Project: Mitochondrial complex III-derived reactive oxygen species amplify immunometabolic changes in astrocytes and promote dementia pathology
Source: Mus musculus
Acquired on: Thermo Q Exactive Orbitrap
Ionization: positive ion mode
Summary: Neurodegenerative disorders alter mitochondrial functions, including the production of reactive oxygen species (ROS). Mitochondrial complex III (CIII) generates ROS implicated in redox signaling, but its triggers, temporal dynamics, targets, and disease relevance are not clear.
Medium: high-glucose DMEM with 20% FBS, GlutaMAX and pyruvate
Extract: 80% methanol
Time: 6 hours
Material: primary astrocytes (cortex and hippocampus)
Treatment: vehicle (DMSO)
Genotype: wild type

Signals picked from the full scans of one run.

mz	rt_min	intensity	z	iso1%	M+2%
86.060	9.94	2.4e5	-	-	-
221.011	9.94	1.6e5	-	-	-
191.102	9.94	1.6e5	-	-	-
72.055	9.94	1.4e5	-	-	-
115.050	9.94	1.3e5	-	-	-
280.586	9.94	1.2e5	-	-	-
949.353	9.94	1.1e5	-	-	-
502.660	9.94	6.6e4	-	-	-
530.207	9.96	4.4e5	1	34	-
285.127	9.96	4.3e5	-	-	-
344.133	9.96	2.1e5	-	-	-
614.721	9.96	2.0e5	-	-	-
426.620	9.96	1.8e5	-	-	-
657.738	9.96	1.4e5	-	-	-
486.166	9.98	4.9e5	2	55	-
301.088	9.98	4.6e5	-	-	-
692.250	9.98	4.5e5	1	36	-
598.214	9.98	3.8e5	2	52	-
540.176	9.98	2.9e5	-	-	-
405.142	9.98	2.7e5	2	53	-
423.147	9.98	2.4e5	-	-	-
290.104	9.98	2.1e5	-	-	-
411.122	9.98	1.3e5	-	-	-
424.147	9.98	1.1e5	-	-	-
378.056	9.98	6.1e4	-	-	-
405.208	10.00	4.6e5	-	-	-
566.217	10.00	4.2e5	1	37	-
350.599	10.00	3.0e5	2	53	-
399.638	10.00	2.3e5	-	-	-
276.585	10.00	2.0e5	-	-	-
410.121	10.00	1.6e5	-	-	-
319.574	10.00	5.1e4	-	-	-
351.157	10.00	4.9e4	-	-	-
271.584	10.02	5.0e5	2	41	-
468.140	10.02	4.6e5	-	-	-
579.200	10.02	3.1e5	-	-	-
201.071	10.02	2.8e5	-	-	-
358.612	10.02	2.3e5	-	-	-
518.195	10.02	2.1e5	-	-	-
330.114	10.02	2.1e5	2	45	-
177.074	10.02	2.1e5	-	-	-
233.063	10.02	1.6e5	-	-	-
343.164	10.02	1.6e5	-	-	-
471.651	10.02	1.2e5	-	-	-
786.598	10.02	1.0e5	-	-	-
246.087	10.02	1.0e5	-	-	-
286.139	10.02	9.7e4	-	-	-
155.055	10.02	6.2e4	-	-	-
188.091	10.02	5.9e4	-	-	-
252.077	10.04	4.8e5	-	-	-
235.079	10.04	4.4e5	-	-	-
659.238	10.04	2.5e5	-	-	-
648.203	10.04	2.1e5	-	-	-
547.192	10.04	2.1e5	2	53	-
288.591	10.04	1.9e5	2	50	-
87.079	10.04	1.5e5	-	-	-
201.559	10.04	1.4e5	-	-	-
204.097	10.04	1.1e5	-	-	-
263.090	10.04	5.9e4	-	-	-
400.637	10.06	4.6e5	2	59	-
306.597	10.06	2.4e5	-	-	-
521.177	10.06	2.1e5	-	-	-
146.081	10.06	1.7e5	-	-	-
391.135	10.06	1.7e5	1	37	-
612.199	10.06	1.6e5	-	-	-
435.649	10.06	1.5e5	-	-	-
460.157	10.06	1.3e5	-	-	-
302.119	10.06	1.2e5	-	-	-
120.056	10.06	1.0e5	-	-	-
82.052	10.08	5.0e5	-	-	-
331.605	10.08	4.4e5	-	-	-
198.097	10.08	3.7e5	-	-	-
125.071	10.08	3.6e5	-	-	-
330.122	10.08	3.1e5	-	-	-
462.156	10.08	1.7e5	-	-	-
216.065	10.08	1.6e5	-	-	-
420.074	10.08	1.3e5	-	-	-
232.577	10.08	1.2e5	-	-	-
592.215	10.08	1.1e5	-	-	-
248.572	10.08	1.1e5	-	-	-
582.182	10.08	9.4e4	-	-	-
263.072	10.08	7.6e4	-	-	-
230.095	10.10	5.2e5	-	-	-
90.058	10.10	3.3e5	-	-	-
383.115	10.10	3.2e5	-	-	-
332.106	10.10	3.0e5	2	59	-
344.090	10.10	3.0e5	-	-	-
530.686	10.10	3.0e5	2	74	-
143.081	10.10	2.5e5	-	-	-
243.082	10.10	2.5e5	-	-	-
262.128	10.10	2.0e5	-	-	-
217.067	10.10	2.0e5	-	-	-
140.068	10.10	1.7e5	-	-	-
359.069	10.10	1.6e5	-	-	-
97.076	10.10	1.5e5	-	-	-
343.083	10.10	1.0e5	-	-	-
308.217	10.10	6.3e4	-	-	-
170.092	10.12	4.8e5	-	-	-
260.123	10.12	4.3e5	-	-	-
121.062	10.12	4.3e5	-	-	-
164.091	10.12	3.8e5	-	-	-
662.221	10.12	3.5e5	1	53	-
331.614	10.12	3.4e5	2	63	-
532.178	10.12	3.1e5	2	86	-
89.107	10.12	3.0e5	-	-	-
781.294	10.12	2.9e5	-	-	-
218.113	10.12	2.7e5	-	-	-
488.177	10.12	2.4e5	-	-	-
111.068	10.12	1.8e5	-	-	-
355.096	10.12	1.7e5	-	-	-
228.082	10.12	1.6e5	-	-	-
462.140	10.12	1.4e5	-	-	-
535.235	10.12	1.4e5	-	-	-
179.092	10.12	1.4e5	-	-	-
500.111	10.12	1.2e5	-	-	-
190.118	10.12	1.1e5	-	-	-
281.586	10.12	7.6e4	-	-	-
278.071	10.12	5.7e4	-	-	-
147.112	10.14	4.3e5	-	-	-
219.026	10.14	2.3e5	-	-	-
333.114	10.14	1.7e5	-	-	-
120.074	10.14	1.5e5	-	-	-
307.098	10.14	1.3e5	-	-	-
120.080	10.14	1.3e5	-	-	-
158.029	10.14	1.2e5	-	-	-
424.129	10.14	1.0e5	-	-	-
193.081	10.14	5.1e4	-	-	-
418.121	10.16	5.2e5	1	20	20
95.060	10.16	4.4e5	-	-	-
177.123	10.16	3.7e5	-	-	-
367.065	10.16	3.1e5	-	-	-
272.017	10.16	2.9e5	-	-	-
146.980	10.16	2.1e5	-	-	-
502.161	10.16	2.1e5	-	-	-
533.178	10.16	1.7e5	-	-	-
362.116	10.16	1.6e5	-	-	-
139.050	10.16	1.5e5	-	-	-
218.150	10.16	1.3e5	-	-	-
150.058	10.16	1.2e5	-	-	-
591.713	10.16	1.1e5	-	-	-
93.044	10.16	1.1e5	-	-	-
272.108	10.16	1.0e5	-	-	-
297.104	10.16	9.5e4	-	-	-
90.052	10.18	3.7e5	-	-	-
116.070	10.18	3.7e5	-	-	-
362.155	10.18	2.9e5	-	-	-
262.077	10.18	2.1e5	-	-	-
132.072	10.18	2.1e5	-	-	-
456.644	10.18	1.5e5	-	-	-
782.566	10.18	1.5e5	1	40	-
369.060	10.18	1.3e5	-	-	-
527.156	10.18	1.2e5	-	-	-
590.196	10.18	1.2e5	-	-	-
115.086	10.18	1.1e5	-	-	-
788.612	10.18	1.1e5	-	-	-
302.580	10.18	9.6e4	-	-	-
326.586	10.18	8.1e4	-	-	-
569.110	10.18	4.2e4	-	-	-
407.075	10.20	4.7e5	-	-	-
213.071	10.20	3.4e5	-	-	-
112.087	10.20	2.7e5	-	-	-
269.039	10.20	2.3e5	-	-	-
156.100	10.20	2.2e5	-	-	-
326.595	10.20	1.9e5	-	-	-
397.109	10.20	1.6e5	2	61	-
652.182	10.20	1.2e5	-	-	-
245.082	10.20	1.2e5	-	-	-
735.571	10.20	1.0e5	-	-	-
759.212	10.20	9.0e4	-	-	-
703.573	10.20	8.4e4	-	-	-
226.550	10.20	8.1e4	-	-	-
127.039	10.20	7.3e4	-	-	-
123.040	10.20	7.3e4	-	-	-
152.070	10.20	7.0e4	-	-	-
186.043	10.20	6.4e4	-	-	-
406.131	10.22	4.2e5	1	15	-
138.066	10.22	3.1e5	-	-	-
111.055	10.22	2.6e5	-	-	-
406.078	10.22	1.3e5	-	-	-
137.045	10.22	1.2e5	-	-	-
179.056	10.22	1.1e5	-	-	-
122.096	10.22	1.0e5	-	-	-
501.101	10.22	9.0e4	-	-	-
324.095	10.22	8.6e4	-	-	-
156.034	10.22	8.1e4	-	-	-
345.212	10.22	7.4e4	-	-	-
201.054	10.22	6.9e4	-	-	-
232.066	10.22	6.4e4	-	-	-
158.165	10.22	6.2e4	-	-	-
194.032	10.24	5.1e5	-	-	-
389.098	10.24	3.7e5	-	-	-
309.047	10.24	2.3e5	-	-	-
302.134	10.24	2.1e5	-	-	-
389.047	10.24	1.9e5	-	-	-
236.072	10.24	1.3e5	-	-	-
478.139	10.24	1.2e5	-	-	-
322.106	10.24	1.0e5	-	-	-
171.087	10.24	1.0e5	-	-	-
227.558	10.24	9.2e4	-	-	-
244.066	10.24	6.6e4	-	-	-
